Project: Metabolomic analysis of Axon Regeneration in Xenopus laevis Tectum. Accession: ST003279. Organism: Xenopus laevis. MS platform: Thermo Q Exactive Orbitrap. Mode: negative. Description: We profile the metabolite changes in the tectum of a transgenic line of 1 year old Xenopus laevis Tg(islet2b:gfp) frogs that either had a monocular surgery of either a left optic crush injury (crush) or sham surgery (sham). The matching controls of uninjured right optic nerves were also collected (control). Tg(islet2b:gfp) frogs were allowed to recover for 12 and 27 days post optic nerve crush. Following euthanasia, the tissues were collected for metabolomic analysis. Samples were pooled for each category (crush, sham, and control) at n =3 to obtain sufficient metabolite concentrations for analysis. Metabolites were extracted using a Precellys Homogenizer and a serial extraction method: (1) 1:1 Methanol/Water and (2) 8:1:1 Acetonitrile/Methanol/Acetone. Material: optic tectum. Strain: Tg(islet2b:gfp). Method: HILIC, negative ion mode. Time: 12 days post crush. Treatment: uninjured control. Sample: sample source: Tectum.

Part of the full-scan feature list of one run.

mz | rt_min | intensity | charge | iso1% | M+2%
384.9359 | 0.20 | 7.0e3 | - | - | -
265.1481 | 0.20 | 6.8e3 | - | - | -
252.1088 | 0.20 | 6.7e3 | - | - | -
135.0749 | 0.20 | 6.5e3 | - | - | -
231.8181 | 0.20 | 6.1e3 | - | - | -
139.0010 | 0.26 | 2.1e5 | 1 | 3 | -
287.0846 | 0.26 | 1.1e5 | - | - | -
200.1189 | 0.26 | 6.6e4 | 1 | 15 | -
138.0046 | 0.26 | 4.8e4 | - | - | -
144.9909 | 0.26 | 3.9e4 | - | - | -
135.9700 | 0.26 | 3.7e4 | - | - | -
224.8033 | 0.26 | 3.5e4 | - | - | -
132.8696 | 0.26 | 3.2e4 | - | - | -
328.1282 | 0.26 | 2.8e4 | - | - | -
211.0648 | 0.26 | 2.7e4 | - | - | -
300.0969 | 0.26 | 2.4e4 | - | - | -
206.0125 | 0.26 | 2.3e4 | - | - | -
172.0911 | 0.26 | 2.3e4 | - | - | -
418.0812 | 0.26 | 2.0e4 | - | - | -
226.8013 | 0.26 | 1.5e4 | - | - | -
387.0783 | 0.26 | 1.3e4 | - | - | -
179.8632 | 0.26 | 8.7e3 | - | - | -
209.0614 | 0.26 | 8.0e3 | - | - | -
94.0034 | 0.26 | 6.5e3 | - | - | -
382.1637 | 0.27 | 1.6e4 | - | - | -
187.8605 | 0.29 | 2.0e5 | - | - | -
201.8016 | 0.29 | 1.4e5 | - | - | -
193.8151 | 0.29 | 6.7e4 | - | - | -
158.8459 | 0.29 | 4.3e4 | - | - | -
148.0065 | 0.29 | 3.9e4 | - | - | -
257.8193 | 0.29 | 2.8e4 | - | - | -
182.8962 | 0.29 | 2.4e4 | - | - | -
209.8335 | 0.29 | 2.3e4 | - | - | -
191.8546 | 0.29 | 1.5e4 | - | - | -
218.8170 | 0.29 | 1.5e4 | - | - | -
185.8651 | 0.29 | 1.3e4 | - | - | -
203.7987 | 0.29 | 1.2e4 | - | - | -
192.9284 | 0.29 | 1.2e4 | - | - | -
259.8165 | 0.29 | 9.2e3 | - | - | -
196.9466 | 0.29 | 8.9e3 | - | - | -
159.8780 | 0.29 | 7.5e3 | - | - | -
238.8583 | 0.29 | 6.5e3 | - | - | -
164.8353 | 0.31 | 1.8e5 | 1 | 2 | 14
190.9280 | 0.31 | 1.6e5 | - | - | -
207.8364 | 0.31 | 6.9e4 | - | - | -
236.0870 | 0.31 | 3.8e4 | - | - | -
189.9310 | 0.31 | 3.5e4 | - | - | -
255.8223 | 0.31 | 3.0e4 | - | - | -
146.9378 | 0.31 | 2.8e4 | - | - | -
146.9650 | 0.31 | 2.1e4 | - | - | -
179.9021 | 0.31 | 1.8e4 | - | - | -
116.9274 | 0.31 | 1.7e4 | - | - | -
789.4179 | 0.31 | 1.6e4 | - | - | -
87.7140 | 0.31 | 1.4e4 | - | - | -
144.9226 | 0.31 | 1.3e4 | - | - | -
263.1153 | 0.31 | 1.2e4 | - | - | -
156.0558 | 0.31 | 1.2e4 | - | - | -
91.8758 | 0.31 | 1.2e4 | - | - | -
87.7131 | 0.31 | 1.1e4 | - | - | -
248.8872 | 0.31 | 1.1e4 | - | - | -
287.0782 | 0.31 | 9.8e3 | - | - | -
231.0709 | 0.31 | 9.4e3 | - | - | -
264.9347 | 0.31 | 8.9e3 | - | - | -
789.3959 | 0.31 | 8.9e3 | - | - | -
87.7121 | 0.31 | 7.6e3 | - | - | -
131.0353 | 0.31 | 6.5e3 | - | - | -
119.9459 | 0.31 | 6.5e3 | - | - | -
164.0040 | 0.34 | 6.1e4 | - | - | -
98.9056 | 0.34 | 1.1e4 | - | - | -
169.8733 | 0.34 | 8.5e3 | - | - | -
181.8602 | 0.34 | 8.2e3 | - | - | -
68.9944 | 0.36 | 4.2e4 | - | - | -
231.8292 | 0.36 | 6.5e3 | - | - | -
148.9516 | 0.38 | 2.8e4 | - | - | -
224.9825 | 0.38 | 1.5e4 | - | - | -
178.9766 | 0.40 | 1.6e5 | 1 | 3 | -
352.0728 | 0.40 | 2.8e4 | - | - | -
84.9894 | 0.40 | 1.5e4 | - | - | -
248.9733 | 0.40 | 7.8e3 | - | - | -
190.9281 | 0.47 | 2.2e5 | - | - | -
164.8354 | 0.47 | 2.2e5 | - | - | -
189.8576 | 0.47 | 1.4e5 | - | - | -
157.8704 | 0.47 | 1.1e5 | - | - | -
227.7938 | 0.47 | 8.7e4 | 1 | 7 | 12
123.9011 | 0.47 | 8.6e4 | - | - | -
146.9379 | 0.47 | 5.6e4 | - | - | -
180.9726 | 0.47 | 4.6e4 | - | - | -
230.7664 | 0.47 | 3.8e4 | - | - | -
232.7639 | 0.47 | 3.6e4 | - | - | -
234.7616 | 0.47 | 3.0e4 | - | - | -
129.9749 | 0.47 | 2.9e4 | - | - | -
244.8069 | 0.47 | 2.8e4 | - | - | -
156.0557 | 0.47 | 2.0e4 | - | - | -
144.8927 | 0.47 | 1.8e4 | - | - | -
134.8678 | 0.47 | 1.7e4 | - | - | -
188.9327 | 0.47 | 1.6e4 | - | - | -
312.7316 | 0.47 | 1.6e4 | - | - | -
179.9023 | 0.47 | 1.6e4 | - | - | -
258.9163 | 0.47 | 1.6e4 | - | - | -
314.7294 | 0.47 | 1.4e4 | - | - | -
255.7710 | 0.47 | 1.2e4 | - | - | -
134.8224 | 0.47 | 9.7e3 | - | - | -
310.7337 | 0.47 | 9.6e3 | - | - | -
134.8809 | 0.47 | 9.0e3 | - | - | -
159.8662 | 0.47 | 8.1e3 | - | - | -
87.7134 | 0.47 | 8.0e3 | - | - | -
171.8704 | 0.47 | 7.6e3 | - | - | -
154.9229 | 0.47 | 7.4e3 | - | - | -
121.9121 | 0.47 | 6.8e3 | - | - | -
138.0047 | 0.48 | 5.6e4 | - | - | -
142.8958 | 0.48 | 5.5e4 | - | - | -
68.9944 | 0.48 | 4.9e4 | - | - | -
172.0912 | 0.48 | 3.6e4 | - | - | -
134.8612 | 0.48 | 3.0e4 | - | - | -
181.8602 | 0.48 | 8.5e3 | - | - | -
173.8283 | 0.48 | 7.1e3 | - | - | -
139.0010 | 0.52 | 1.9e5 | - | - | -
214.1347 | 0.52 | 1.4e5 | 1 | 15 | -
186.1032 | 0.52 | 1.4e5 | 1 | 10 | -
200.1190 | 0.52 | 1.0e5 | 1 | 11 | -
164.0041 | 0.52 | 1.0e5 | - | - | -
391.1894 | 0.52 | 9.0e4 | 1 | 24 | -
209.0678 | 0.52 | 8.9e4 | 1 | 6 | 29
159.8687 | 0.52 | 8.1e4 | - | - | -
105.9593 | 0.52 | 7.8e4 | - | - | -
193.8151 | 0.52 | 6.2e4 | - | - | -
178.8798 | 0.52 | 5.1e4 | - | - | -
172.0842 | 0.52 | 4.8e4 | - | - | -
167.8360 | 0.52 | 4.7e4 | - | - | -
144.9909 | 0.52 | 4.6e4 | - | - | -
345.1838 | 0.52 | 4.6e4 | 1 | 16 | -
172.0833 | 0.52 | 3.9e4 | - | - | -
107.9927 | 0.52 | 3.3e4 | - | - | -
258.9849 | 0.52 | 3.2e4 | - | - | -
383.1576 | 0.52 | 3.0e4 | 1 | 25 | -
594.3226 | 0.52 | 2.9e4 | - | - | -
250.1118 | 0.52 | 2.6e4 | 1 | 10 | 29
180.8780 | 0.52 | 2.5e4 | - | - | -
179.8619 | 0.52 | 2.3e4 | - | - | -
228.9940 | 0.52 | 2.3e4 | - | - | -
260.1408 | 0.52 | 2.0e4 | - | - | -
236.0960 | 0.52 | 2.0e4 | - | - | -
246.1249 | 0.52 | 1.9e4 | - | - | -
213.9823 | 0.52 | 1.8e4 | - | - | -
98.9057 | 0.52 | 1.7e4 | - | - | -
166.0039 | 0.52 | 1.6e4 | - | - | -
171.8313 | 0.52 | 1.4e4 | - | - | -
259.0013 | 0.52 | 1.4e4 | - | - | -
231.0709 | 0.52 | 1.2e4 | - | - | -
102.9556 | 0.52 | 1.0e4 | - | - | -
146.8910 | 0.52 | 9.4e3 | - | - | -
433.2362 | 0.52 | 8.7e3 | - | - | -
264.1357 | 0.52 | 8.6e3 | - | - | -
219.0905 | 0.52 | 8.6e3 | - | - | -
362.9701 | 0.52 | 8.5e3 | - | - | -
146.9075 | 0.52 | 8.5e3 | - | - | -
169.8345 | 0.52 | 7.7e3 | - | - | -
224.0772 | 0.52 | 7.5e3 | - | - | -
350.0081 | 0.52 | 6.4e3 | - | - | -
128.9320 | 0.52 | 6.1e3 | - | - | -
136.8610 | 0.53 | 1.3e5 | - | - | -
177.8649 | 0.53 | 4.2e4 | - | - | -
158.8701 | 0.53 | 1.3e4 | - | - | -
152.9247 | 0.53 | 1.2e4 | - | - | -
100.9038 | 0.53 | 8.4e3 | - | - | -
180.9726 | 0.57 | 5.0e4 | - | - | -
128.9586 | 0.57 | 4.6e4 | - | - | -
129.9749 | 0.57 | 3.5e4 | - | - | -
173.0843 | 0.57 | 2.6e4 | - | - | -
248.9606 | 0.57 | 2.5e4 | - | - | -
196.9466 | 0.57 | 1.1e4 | - | - | -
118.0137 | 0.57 | 7.0e3 | - | - | -
305.9637 | 0.59 | 1.7e5 | 1 | 12 | 91
180.8992 | 0.59 | 1.1e5 | - | - | -
381.1606 | 0.59 | 9.1e4 | 1 | 20 | -
170.8703 | 0.59 | 8.4e4 | - | - | -
123.9010 | 0.59 | 8.4e4 | - | - | -
191.0000 | 0.59 | 8.3e4 | - | - | -
159.8687 | 0.59 | 7.9e4 | - | - | -
178.8149 | 0.59 | 7.7e4 | - | - | -
207.8365 | 0.59 | 7.5e4 | - | - | -
205.8394 | 0.59 | 7.5e4 | - | - | -
158.8460 | 0.59 | 7.5e4 | - | - | -
172.8673 | 0.59 | 5.8e4 | - | - | -
309.9587 | 0.59 | 5.5e4 | 1 | 11 | 12
146.9378 | 0.59 | 5.3e4 | - | - | -
176.8168 | 0.59 | 5.0e4 | - | - | -
189.9312 | 0.59 | 4.2e4 | - | - | -
224.8034 | 0.59 | 4.0e4 | - | - | -
135.9701 | 0.59 | 3.8e4 | - | - | -
125.8993 | 0.59 | 3.7e4 | - | - | -
166.8326 | 0.59 | 3.4e4 | - | - | -
256.0497 | 0.59 | 3.4e4 | - | - | -
191.8547 | 0.59 | 3.2e4 | - | - | -
328.1283 | 0.59 | 3.2e4 | - | - | -
182.8963 | 0.59 | 3.2e4 | - | - | -
232.7639 | 0.59 | 3.1e4 | - | - | -
255.8223 | 0.59 | 2.9e4 | - | - | -
144.8940 | 0.59 | 2.9e4 | - | - | -
214.8798 | 0.59 | 2.7e4 | - | - | -
